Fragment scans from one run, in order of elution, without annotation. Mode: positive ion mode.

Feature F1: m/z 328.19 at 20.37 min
200.091: 100,
214.089: 6,
215.116: 58,
239.170: 6,
246.033: 13,
258.093: 5,
282.047: 11,
283.237: 7,
292.116: 6,
300.107: 5,
310.167: 89,
311.149: 16

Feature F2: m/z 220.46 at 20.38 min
133.103: 6,
135.872: 9,
150.025: 16,
159.169: 8,
159.960: 6,
161.114: 14,
161.992: 12,
165.040: 9,
174.169: 15,
174.978: 13,
176.113: 12,
177.150: 19,
178.176: 19,
179.177: 27,
184.031: 9,
192.103: 21,
193.095: 15,
202.045: 100,
203.040: 65,
204.226: 28,
205.233: 9,
206.180: 6

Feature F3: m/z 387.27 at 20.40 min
199.030: 5,
223.183: 6,
263.092: 5,
273.025: 4,
313.181: 5,
315.146: 5,
329.273: 5,
341.072: 15,
343.331: 13,
345.192: 8,
351.205: 17,
355.206: 9,
359.295: 6,
360.217: 4,
369.155: 100,
370.392: 4

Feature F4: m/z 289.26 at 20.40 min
87.952: 21,
88.869: 5,
105.925: 95,
106.992: 28,
183.043: 6,
205.001: 5,
215.125: 7,
225.140: 5,
227.145: 44,
228.162: 48,
229.079: 12,
233.215: 7,
243.175: 16,
245.226: 7,
247.213: 5,
253.041: 8,
270.274: 6,
271.150: 100,
272.210: 7

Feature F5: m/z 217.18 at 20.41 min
108.907: 5,
111.016: 9,
144.967: 6,
157.164: 11,
161.147: 11,
170.995: 15,
173.179: 12,
174.962: 32,
180.968: 6,
185.098: 4,
189.099: 23,
199.059: 100,
200.127: 13,
202.092: 10

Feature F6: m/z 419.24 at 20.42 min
345.180: 5,
359.317: 4,
365.173: 21,
373.104: 14,
374.195: 6,
383.119: 11,
387.266: 6,
401.164: 100

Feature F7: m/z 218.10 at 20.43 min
125.893: 24,
136.926: 5,
138.091: 7,
146.835: 8,
159.118: 8,
161.136: 5,
162.069: 10,
168.084: 73,
174.116: 6,
175.079: 13,
177.103: 12,
181.989: 5,
186.094: 25,
190.162: 15,
200.005: 100,
201.238: 6,
202.998: 7

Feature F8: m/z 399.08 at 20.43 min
159.136: 4,
211.250: 5,
225.150: 12,
225.973: 4,
253.117: 37,
254.123: 12,
271.207: 14,
272.211: 9,
337.095: 5,
339.145: 4,
353.075: 15,
354.056: 8,
355.219: 4,
363.178: 11,
370.971: 4,
380.275: 9,
381.032: 100

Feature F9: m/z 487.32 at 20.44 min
331.140: 7,
341.244: 6,
359.320: 18,
405.247: 8,
407.232: 5,
425.326: 7,
427.175: 7,
441.035: 7,
443.252: 15,
445.254: 95,
446.375: 16,
450.351: 4,
451.240: 36,
455.107: 7,
457.079: 4,
469.159: 100,
470.189: 9,
487.319: 68

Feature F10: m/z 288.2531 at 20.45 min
87.933: 16,
105.961: 100,
227.194: 52,
270.250: 15

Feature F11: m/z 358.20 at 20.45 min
169.154: 4,
214.986: 8,
232.058: 12,
312.113: 100,
313.176: 4,
340.052: 57

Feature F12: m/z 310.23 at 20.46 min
139.083: 5,
160.062: 7,
192.172: 12,
195.057: 5,
224.073: 10,
246.124: 7,
248.138: 13,
250.098: 16,
251.260: 7,
252.117: 5,
254.153: 5,
264.154: 32,
266.020: 4,
274.189: 15,
280.848: 5,
282.249: 14,
292.054: 100,
293.252: 26

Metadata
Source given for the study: Coral reef sea water
Acquired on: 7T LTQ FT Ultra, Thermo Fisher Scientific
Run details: treatment: off reef seawater; setting: near-shore hard bottom reef; method: reverse phase LC, positive ESI, FT-ICR; material: seawater dissolved organic matter extract
Dataset: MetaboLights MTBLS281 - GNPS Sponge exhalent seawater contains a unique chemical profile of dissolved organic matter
